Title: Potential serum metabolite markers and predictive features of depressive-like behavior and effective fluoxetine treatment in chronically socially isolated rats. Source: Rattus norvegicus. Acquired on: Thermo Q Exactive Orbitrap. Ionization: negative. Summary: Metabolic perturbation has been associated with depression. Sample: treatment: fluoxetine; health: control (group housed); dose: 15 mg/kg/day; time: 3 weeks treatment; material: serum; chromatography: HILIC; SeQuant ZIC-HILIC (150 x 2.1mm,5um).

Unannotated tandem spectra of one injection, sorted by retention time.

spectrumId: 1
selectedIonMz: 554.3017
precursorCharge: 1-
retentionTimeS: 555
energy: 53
78.9593 | 100
505.3144 | 46
280.2365 | 40
279.2332 | 15
91.9758 | 7
168.0441 | 5
152.9978 | 4
495.3346 | 4
512.2697 | 3
211.2479 | 3
270.2511 | 3
519.3259 | 3

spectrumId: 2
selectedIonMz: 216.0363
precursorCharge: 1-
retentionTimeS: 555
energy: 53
91.9751 | 100
168.0166 | 39
158.0914 | 34
71.0815 | 29

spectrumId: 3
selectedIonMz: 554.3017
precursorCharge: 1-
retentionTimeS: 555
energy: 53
78.9594 | 100
279.2329 | 44
504.3100 | 41
281.2486 | 38
506.3241 | 24
224.0701 | 8
168.0445 | 5
91.9739 | 4
152.9968 | 4

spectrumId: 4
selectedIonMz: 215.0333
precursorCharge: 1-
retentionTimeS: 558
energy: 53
215.0335 | 100
91.9726 | 35
59.0136 | 33
91.9773 | 32
127.0767 | 24

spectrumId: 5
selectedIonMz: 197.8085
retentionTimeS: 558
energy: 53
162.8403 | 100
197.8087 | 47
160.8432 | 38

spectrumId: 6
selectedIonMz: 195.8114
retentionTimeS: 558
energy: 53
160.8432 | 100
195.8118 | 41

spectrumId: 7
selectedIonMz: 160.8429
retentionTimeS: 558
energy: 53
160.8432 | 100
71.0140 | 1
113.7454 | 1
58.2139 | 1
66.6439 | 1
55.0889 | 1

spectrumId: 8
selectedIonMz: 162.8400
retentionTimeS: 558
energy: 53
162.8402 | 100
91.9739 | 2
73.0176 | 1
161.0990 | 1
73.0298 | 1
51.9515 | 1

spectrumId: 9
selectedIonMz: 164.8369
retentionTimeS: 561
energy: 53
164.8372 | 100
125.5597 | 2
89.7286 | 2

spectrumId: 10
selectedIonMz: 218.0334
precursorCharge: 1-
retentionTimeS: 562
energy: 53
91.9749 | 100
196.0034 | 63
81.9555 | 58
89.1121 | 54

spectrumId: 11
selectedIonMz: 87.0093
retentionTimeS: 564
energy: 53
87.0095 | 100
64.8814 | 14
69.2613 | 13
63.1654 | 12
52.4276 | 11

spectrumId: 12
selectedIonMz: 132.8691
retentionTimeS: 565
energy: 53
132.8691 | 100
115.0050 | 37
71.0139 | 33
72.9932 | 8

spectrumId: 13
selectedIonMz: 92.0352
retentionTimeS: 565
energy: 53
92.0352 | 100
66.4773 | 7
89.1167 | 7
73.3124 | 6
62.9463 | 6
61.3280 | 6
64.6158 | 6
63.4501 | 5

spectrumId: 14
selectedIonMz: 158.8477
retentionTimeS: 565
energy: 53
158.8479 | 100
72.4872 | 7
65.3263 | 7
97.7107 | 6
67.3102 | 6

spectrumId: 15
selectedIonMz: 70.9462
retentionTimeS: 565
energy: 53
68.1198 | 100
52.4808 | 100
66.6671 | 90
51.3932 | 89

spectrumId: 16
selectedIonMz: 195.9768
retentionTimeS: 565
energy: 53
160.8432 | 100
72.9433 | 6
70.9462 | 5

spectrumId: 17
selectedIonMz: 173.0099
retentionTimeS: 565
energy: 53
111.0101 | 100
98.9568 | 44
85.0299 | 40
83.8976 | 17
132.0695 | 17
108.9820 | 17
81.9446 | 16
73.9705 | 14
57.9605 | 13
64.0861 | 12
64.9383 | 12

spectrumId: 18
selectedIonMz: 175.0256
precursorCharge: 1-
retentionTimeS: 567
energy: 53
87.0095 | 100
91.9761 | 32
96.9764 | 17
82.8682 | 15
85.9991 | 14
69.9131 | 13

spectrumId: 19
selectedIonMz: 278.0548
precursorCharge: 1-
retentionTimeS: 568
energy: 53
260.3079 | 100
172.8567 | 98

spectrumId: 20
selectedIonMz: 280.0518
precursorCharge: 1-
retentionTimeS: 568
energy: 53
169.8093 | 100
165.1496 | 94
150.8349 | 90
71.9967 | 77

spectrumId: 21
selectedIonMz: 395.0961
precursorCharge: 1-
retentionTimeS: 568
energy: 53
215.0338 | 100
82.8925 | 12
86.0428 | 11
272.8665 | 10
358.9404 | 10
56.0519 | 10

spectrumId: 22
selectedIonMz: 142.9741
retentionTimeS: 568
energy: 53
72.9434 | 100
124.9016 | 53
125.0032 | 53
54.9979 | 49

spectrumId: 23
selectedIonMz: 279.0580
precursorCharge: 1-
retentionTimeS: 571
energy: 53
91.9741 | 100
121.4763 | 84
111.1761 | 80
143.5530 | 78
227.6659 | 76
63.6434 | 72
76.1462 | 68
134.0464 | 68
75.7056 | 66

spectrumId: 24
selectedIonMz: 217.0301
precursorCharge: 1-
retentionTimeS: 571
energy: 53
157.0780 | 100
127.4908 | 32
172.6026 | 31
50.9309 | 29
76.3576 | 27
69.8638 | 26
67.7857 | 26
74.3211 | 24
57.1463 | 23
51.6605 | 22

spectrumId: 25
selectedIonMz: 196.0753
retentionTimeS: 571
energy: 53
160.8433 | 100
146.0836 | 7
72.9433 | 5
70.9462 | 5
59.0137 | 3

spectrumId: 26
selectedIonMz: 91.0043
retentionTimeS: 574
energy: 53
81.4178 | 100
63.0736 | 100
71.1241 | 88

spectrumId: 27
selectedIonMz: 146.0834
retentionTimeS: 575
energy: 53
59.0137 | 100
146.0834 | 27
91.9739 | 5
94.0703 | 5
57.0344 | 5
126.0579 | 5
70.9169 | 4

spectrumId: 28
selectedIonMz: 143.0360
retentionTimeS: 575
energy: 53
85.0300 | 100
91.9747 | 98
71.0140 | 72
114.0323 | 37
78.0072 | 36

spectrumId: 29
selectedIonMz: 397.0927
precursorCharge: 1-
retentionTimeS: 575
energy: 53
217.0302 | 100
91.9753 | 12
246.0345 | 6
300.0401 | 6
313.8528 | 6
93.8834 | 6

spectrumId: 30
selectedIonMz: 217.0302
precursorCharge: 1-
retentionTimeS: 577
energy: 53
217.0305 | 100
59.0137 | 33
145.8286 | 26
68.4470 | 25
101.8161 | 25
53.7039 | 24
163.5607 | 24
148.4338 | 24
83.5477 | 22
50.6548 | 19
